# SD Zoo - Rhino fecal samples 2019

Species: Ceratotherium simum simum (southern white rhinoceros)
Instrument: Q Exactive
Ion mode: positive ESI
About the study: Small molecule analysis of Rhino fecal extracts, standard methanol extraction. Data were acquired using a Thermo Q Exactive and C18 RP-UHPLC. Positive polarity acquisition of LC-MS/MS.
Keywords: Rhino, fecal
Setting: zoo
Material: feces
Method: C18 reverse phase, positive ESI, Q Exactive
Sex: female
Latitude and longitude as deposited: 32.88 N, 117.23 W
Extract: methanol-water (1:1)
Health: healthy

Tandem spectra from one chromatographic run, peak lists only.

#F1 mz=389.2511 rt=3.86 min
ProductMz: 389.2500 136.1361 373.9413
RA: 999 67 65

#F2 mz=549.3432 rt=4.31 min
ProductMz: 300.1836 549.3473 299.1752 425.2645 91.8657 536.2386 424.2568
RA: 999 305 300 165 91 76 70

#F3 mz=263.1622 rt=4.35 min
ProductMz: 263.1622 64.9778 95.8569 245.1532 121.9801 93.0701 103.0176 59.8887
RA: 999 133 75 73 64 58 55 51

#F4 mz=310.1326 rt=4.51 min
ProductMz: 305.1273 287.1169 269.1062 251.0953 239.0953 288.1207 213.0793 231.0915 306.1306 257.1060
RA: 999 983 524 100 82 74 70 70 63 63

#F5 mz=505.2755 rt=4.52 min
ProductMz: 275.1229 386.2676 387.2729 405.2843 404.2802 55.0548 368.2587 467.2622 101.0604 369.2628
RA: 999 307 269 213 201 174 155 139 138 127

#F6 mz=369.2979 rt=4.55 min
ProductMz: 369.2975 81.0700 123.0412 219.9854
RA: 999 57 55 54

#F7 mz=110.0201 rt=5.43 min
ProductMz: 87.0042 96.0094 77.9990 88.0044
RA: 999 135 81 42

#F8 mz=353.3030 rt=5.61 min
ProductMz: 353.3027 123.0419 181.0836 91.8654 148.8462 295.1518 113.8926 70.0185 98.8567
RA: 999 131 116 96 86 81 73 68 67

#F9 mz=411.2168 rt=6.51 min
ProductMz: 411.2148 343.2230 113.8740 263.8586 71.0425
RA: 999 112 61 60 52

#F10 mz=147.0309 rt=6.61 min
ProductMz: 124.0151 123.9646 142.0258 122.0195 97.0077 147.0312
RA: 999 115 107 53 50 40

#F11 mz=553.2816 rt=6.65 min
ProductMz: 553.2824 523.2694 524.2704 525.2859 235.7540 453.2648 118.9280
RA: 999 212 60 55 39 36 28

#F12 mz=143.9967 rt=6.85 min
ProductMz: 79.0181 88.0233 122.0192 121.9662 84.9598 70.0130 56.9653 102.9703 62.9295
RA: 999 666 297 258 210 155 112 59 58

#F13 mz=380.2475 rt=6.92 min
ProductMz: 339.2208 357.2318 321.2106 340.2245 358.2352 157.0963 125.9276 193.0852 69.0340
RA: 999 504 464 159 87 74 74 69 59

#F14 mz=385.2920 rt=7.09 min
ProductMz: 385.2927 123.0416 197.0771 136.1200 198.7926 234.8418 70.9135 74.9498 64.9358
RA: 999 109 45 42 41 39 35 32 30

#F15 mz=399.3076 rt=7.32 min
ProductMz: 399.3080 64.9777 194.9346 237.1080 123.0420 193.9689 59.9491 63.9656 66.9458 58.0456
RA: 999 120 71 41 37 31 27 24 23 21

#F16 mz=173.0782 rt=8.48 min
ProductMz: 173.0791 149.9408 97.9281
RA: 999 113 60

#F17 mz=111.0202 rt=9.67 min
ProductMz: 93.0700 69.0450 87.0043 88.0041 83.0606 70.0406 55.0547
RA: 999 898 880 662 633 534 432

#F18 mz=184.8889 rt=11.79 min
ProductMz: 184.8892 125.0967 120.9649
RA: 999 92 85

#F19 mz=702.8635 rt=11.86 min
ProductMz: 226.9517 90.9768 158.9641 362.9240 462.8764 294.9427 222.8156 302.9242
RA: 999 513 505 107 59 55 51 46

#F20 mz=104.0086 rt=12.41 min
ProductMz: 97.0076 78.9972 99.0033 60.9869
RA: 999 160 92 61
